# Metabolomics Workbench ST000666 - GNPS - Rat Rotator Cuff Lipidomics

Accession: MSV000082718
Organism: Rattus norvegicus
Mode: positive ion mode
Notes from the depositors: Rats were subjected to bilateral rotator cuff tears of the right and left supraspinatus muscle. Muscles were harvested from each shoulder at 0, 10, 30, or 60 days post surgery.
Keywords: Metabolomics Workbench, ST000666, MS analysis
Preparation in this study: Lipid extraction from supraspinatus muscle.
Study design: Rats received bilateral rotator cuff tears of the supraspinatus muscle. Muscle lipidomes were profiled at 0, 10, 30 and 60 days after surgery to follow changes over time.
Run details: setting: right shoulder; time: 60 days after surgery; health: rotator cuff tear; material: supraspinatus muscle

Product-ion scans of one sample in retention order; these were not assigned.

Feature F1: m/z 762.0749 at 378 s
Vs above 70% of base peak | 184.0738
S 30-70% | 185.0769
M 10-30% | 186.0783
W below 10% | 759.1761

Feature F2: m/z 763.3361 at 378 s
Vs above 70% of base peak | 761.5812
M 10-30% | 184.0736
W below 10% | 186.0779 185.0762

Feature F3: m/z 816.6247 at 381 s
Vs above 70% of base peak | 758.5703
S 30-70% | 184.0744
M 10-30% | 816.6127 808.5836
W below 10% | 631.5643

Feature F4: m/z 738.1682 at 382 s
Vs above 70% of base peak | 575.5020
M 10-30% | 724.5264 337.2737
W below 10% | 583.5089 388.2639

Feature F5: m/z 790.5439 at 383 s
Vs above 70% of base peak | 649.5174
S 30-70% | 184.0732 605.5504
W below 10% | 550.3284 788.0711

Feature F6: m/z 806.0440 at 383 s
Vs above 70% of base peak | 649.5193
S 30-70% | 184.0738 790.5739
M 10-30% | 605.5507
W below 10% | 550.3301

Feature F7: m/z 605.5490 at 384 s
Vs above 70% of base peak | 605.5493
S 30-70% | 599.5029
M 10-30% | 575.5017
W below 10% | 313.2727 603.6412 265.2505

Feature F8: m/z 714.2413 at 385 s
Vs above 70% of base peak | 605.5494
S 30-70% | 692.5584 710.5092
M 10-30% | 599.5029 361.2751 577.5150 575.5034
W below 10% | 350.2462 569.4907 184.0737 692.5103 347.2503 265.2496

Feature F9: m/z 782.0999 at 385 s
Vs above 70% of base peak | 746.5687 184.0727

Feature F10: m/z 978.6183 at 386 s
Vs above 70% of base peak | 784.5843
S 30-70% | 835.6048 978.6142
M 10-30% | 184.0725

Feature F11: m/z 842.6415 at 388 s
Vs above 70% of base peak | 784.5834
M 10-30% | 184.0735 842.6364 834.6003

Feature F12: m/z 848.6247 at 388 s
Vs above 70% of base peak | 784.5848
S 30-70% | 790.5740
M 10-30% | 184.0734 848.6133
W below 10% | 842.6336

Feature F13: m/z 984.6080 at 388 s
Vs above 70% of base peak | 834.5969 790.5722
M 10-30% | 892.6555 874.6537 184.0729 784.5889 984.6079
W below 10% | 848.6146 550.5424 549.5425 548.5405

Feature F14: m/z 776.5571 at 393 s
Vs above 70% of base peak | 772.5870
S 30-70% | 184.0726
M 10-30% | 776.5657
W below 10% | 607.5093

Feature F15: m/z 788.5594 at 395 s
Vs above 70% of base peak | 637.5194
S 30-70% | 778.5382 788.5674
W below 10% | 770.5135 729.4866

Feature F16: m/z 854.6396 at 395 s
Vs above 70% of base peak | 798.5923
S 30-70% | 796.5852
M 10-30% | 184.0733
W below 10% | 854.6288 797.5917 185.0760

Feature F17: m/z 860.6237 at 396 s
Vs above 70% of base peak | 860.6147
S 30-70% | 796.5839 798.5915
M 10-30% | 184.0732
W below 10% | 854.6342 669.5834

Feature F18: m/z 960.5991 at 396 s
Vs above 70% of base peak | 860.6144
M 10-30% | 766.5730 796.5880 184.0725 798.5915
W below 10% | 960.5969

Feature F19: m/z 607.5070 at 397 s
Vs above 70% of base peak | 607.5067
S 30-70% | 508.2812
M 10-30% | 385.2746 279.2704 526.2943
W below 10% | 143.0851 385.3102 159.1187 135.1178 197.1302 171.1155 508.2394 589.4995 185.1318 95.0874 55.0574 81.0711

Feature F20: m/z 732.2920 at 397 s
Vs above 70% of base peak | 184.0735
S 30-70% | 724.5287 361.2743
M 10-30% | 364.2631 583.5051
W below 10% | 185.0760 266.2853 279.2697 203.1790 706.5211

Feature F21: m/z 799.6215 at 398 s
Vs above 70% of base peak | 184.0733 386.2775 385.2743
S 30-70% | 775.5466 391.2793 390.2771
M 10-30% | 634.5275 185.0765
W below 10% | 292.3002 293.3038 757.5350

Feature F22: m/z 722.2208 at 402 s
Vs above 70% of base peak | 700.5306
S 30-70% | 337.2744
M 10-30% | 364.2624 313.2740 559.5086
W below 10% | 388.2616 266.2854 311.2603 390.2786

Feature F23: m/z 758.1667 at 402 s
Vs above 70% of base peak | 613.5191
S 30-70% | 754.5411
M 10-30% | 327.2886 184.0724
W below 10% | 700.5269

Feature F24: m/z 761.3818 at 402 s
Vs above 70% of base peak | 184.0730
M 10-30% | 185.0754 759.1858
W below 10% | 86.0975 613.5209 124.9996

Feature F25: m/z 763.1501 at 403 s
Vs above 70% of base peak | 184.0732
M 10-30% | 185.0761 761.5900
W below 10% | 186.0775

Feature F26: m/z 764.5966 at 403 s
Vs above 70% of base peak | 764.5978
S 30-70% | 762.5929
M 10-30% | 184.0732
W below 10% | 185.0759 186.0770 623.5062 386.2775

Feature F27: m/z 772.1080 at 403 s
Vs above 70% of base peak | 764.5991
S 30-70% | 762.5887
M 10-30% | 184.0732
W below 10% | 763.5967 186.0776 185.0764 623.5032 760.5895

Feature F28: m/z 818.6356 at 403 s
Vs above 70% of base peak | 760.5870
M 10-30% | 184.0734
W below 10% | 764.5968

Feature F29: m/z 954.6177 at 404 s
Vs above 70% of base peak | 760.5875
M 10-30% | 954.6180 184.0731
W below 10% | 818.6113

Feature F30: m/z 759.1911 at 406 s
Vs above 70% of base peak | 733.6199
S 30-70% | 184.0727
W below 10% | 185.0759

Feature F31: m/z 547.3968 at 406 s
Vs above 70% of base peak | 305.1445
S 30-70% | 193.0109 547.3916
W below 10% | 323.1479 71.0870

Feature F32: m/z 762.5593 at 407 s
Vs above 70% of base peak | 184.0732 385.2741
S 30-70% | 748.5862 378.2774
M 10-30% | 185.0759 621.5248 186.0773
W below 10% | 760.1774 508.2807 744.5356

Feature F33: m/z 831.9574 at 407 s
Vs above 70% of base peak | 783.5753
M 10-30% | 184.0730 780.5905
W below 10% | 724.4982 600.5010

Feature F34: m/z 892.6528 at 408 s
Vs above 70% of base peak | 834.6018
S 30-70% | 856.5828
M 10-30% | 184.0727
W below 10% | 673.5139 892.6487 797.5092 798.5982

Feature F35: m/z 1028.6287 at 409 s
Vs above 70% of base peak | 834.5999
M 10-30% | 856.5875 892.6461
W below 10% | 184.0733 892.5822 797.5154 673.5128

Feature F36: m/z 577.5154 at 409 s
Vs above 70% of base peak | 520.5082 264.2684
S 30-70% | 577.5201
M 10-30% | 282.2799
W below 10% | 538.5171 252.2702 502.4943 538.1627 490.4953

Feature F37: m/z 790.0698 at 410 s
Vs above 70% of base peak | 184.0733
S 30-70% | 786.6032
M 10-30% | 185.0759
W below 10% | 186.0771

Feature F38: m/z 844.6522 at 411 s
Vs above 70% of base peak | 786.6014
S 30-70% | 790.6126
M 10-30% | 184.0728 844.6541
W below 10% | 789.6109

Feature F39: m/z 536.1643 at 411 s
Vs above 70% of base peak | 536.1656 299.0614 281.0522
S 30-70% | 519.1351 503.1076 147.0646 149.0448
M 10-30% | 415.0407 221.0835 344.9765 326.9625 223.0587 239.1010
W below 10% | 359.0329 341.0173 207.0273 73.0488 281.0773

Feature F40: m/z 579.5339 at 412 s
Vs above 70% of base peak | 579.5366
S 30-70% | 299.0630
M 10-30% | 536.1698 415.0350 503.1089 344.9779 519.1383 281.0523
W below 10% | 359.0258 225.0438 149.0443 167.0567 239.0908 326.9646 57.0731 69.0727 341.1189

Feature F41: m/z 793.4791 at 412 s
Vs above 70% of base peak | 652.5379
S 30-70% | 651.5357
W below 10% | 776.5636

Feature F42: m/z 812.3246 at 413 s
Vs above 70% of base peak | 184.0738
M 10-30% | 810.6006 185.0765
W below 10% | 186.0775 810.0383

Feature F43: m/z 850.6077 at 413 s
Vs above 70% of base peak | 832.5844
S 30-70% | 812.6075
M 10-30% | 649.5165 773.5095 850.6097 811.6037
W below 10% | 792.5582 651.5336 184.0732

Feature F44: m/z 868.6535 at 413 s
Vs above 70% of base peak | 810.6017
M 10-30% | 832.5808 868.6526 184.0735 812.6049
W below 10% | 850.6119 651.5360 649.5165 773.5049 792.5615 811.5983

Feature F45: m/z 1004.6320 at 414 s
Vs above 70% of base peak | 810.6020
M 10-30% | 1004.6277 184.0735
W below 10% | 868.6546 832.5841 812.6104

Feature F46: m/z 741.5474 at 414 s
Vs above 70% of base peak | 741.5502
M 10-30% | 600.5074 362.2743 600.5375 363.2790
W below 10% | 361.2777 379.2796 380.2854 364.2822 682.5109 682.4830 381.2807 739.2261 599.5269 293.2784 486.2885 163.1471 536.5146

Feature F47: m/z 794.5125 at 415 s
Vs above 70% of base peak | 653.5430
M 10-30% | 651.5347 652.5369
W below 10% | 184.0725

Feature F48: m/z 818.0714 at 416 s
Vs above 70% of base peak | 653.5431 794.5629
M 10-30% | 677.5496 652.5390
W below 10% | 651.5333 184.0727

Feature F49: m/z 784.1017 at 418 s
Vs above 70% of base peak | 774.6007
S 30-70% | 184.0726

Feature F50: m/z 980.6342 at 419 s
Vs above 70% of base peak | 786.6020
S 30-70% | 818.6052
M 10-30% | 980.6317 184.0727
W below 10% | 677.5514 760.5878

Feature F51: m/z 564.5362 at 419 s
Vs above 70% of base peak | 546.5221
S 30-70% | 262.2508
M 10-30% | 528.5139
W below 10% | 264.2659 280.2621 564.5350 250.2514

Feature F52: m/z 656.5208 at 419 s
Vs above 70% of base peak | 546.5229
S 30-70% | 262.2526
M 10-30% | 311.2574 528.5154 656.5222
W below 10% | 280.2622 264.2689 564.5365 250.2527 639.4948 385.2710

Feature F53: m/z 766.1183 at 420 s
Vs above 70% of base peak | 764.5581
S 30-70% | 603.5319 387.2881
M 10-30% | 378.2763 623.5386
W below 10% | 388.2916 625.5181 624.5380 723.4958 510.2952

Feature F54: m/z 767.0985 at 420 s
Vs above 70% of base peak | 764.5645
S 30-70% | 603.5343 765.5658 387.2887 625.5148
M 10-30% | 388.2919 378.2766 723.4955 184.0721 625.5486 623.5442 164.0066
W below 10% | 379.2802 624.5398 389.2939 624.5054 707.4960 281.3038

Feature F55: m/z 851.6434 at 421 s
Vs above 70% of base peak | 848.6171
M 10-30% | 184.0717 787.6086
W below 10% | 627.5347

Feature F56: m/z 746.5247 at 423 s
Vs above 70% of base peak | 605.5403
S 30-70% | 184.0725
M 10-30% | 604.5377 720.5899
W below 10% | 603.5344 744.2326

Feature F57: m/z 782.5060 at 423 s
Vs above 70% of base peak | 184.0728 746.6032 605.5402
S 30-70% | 627.5340
M 10-30% | 641.5494 604.5361
W below 10% | 603.5350 739.4523 780.1030 341.3054

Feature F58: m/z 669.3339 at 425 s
Vs above 70% of base peak | 610.5874
S 30-70% | 534.5253
M 10-30% | 669.3295 311.2588 264.2682 632.5269
W below 10% | 597.4887 516.5147 575.5001 552.5320 615.5024 593.4951 361.2790

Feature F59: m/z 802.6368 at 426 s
Vs above 70% of base peak | 797.6234
S 30-70% | 184.0731 744.5875
M 10-30% | 653.5466 794.5944
W below 10% | 603.5351 185.0760 656.5556 797.5497

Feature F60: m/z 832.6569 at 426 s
Vs above 70% of base peak | 816.6208 774.6017 806.5708
S 30-70% | 665.5458
M 10-30% | 816.5458 184.0729 773.5112 758.5710 802.6192 649.5176
W below 10% | 815.6260 675.5296 757.5090 748.6075 744.5845 185.0768
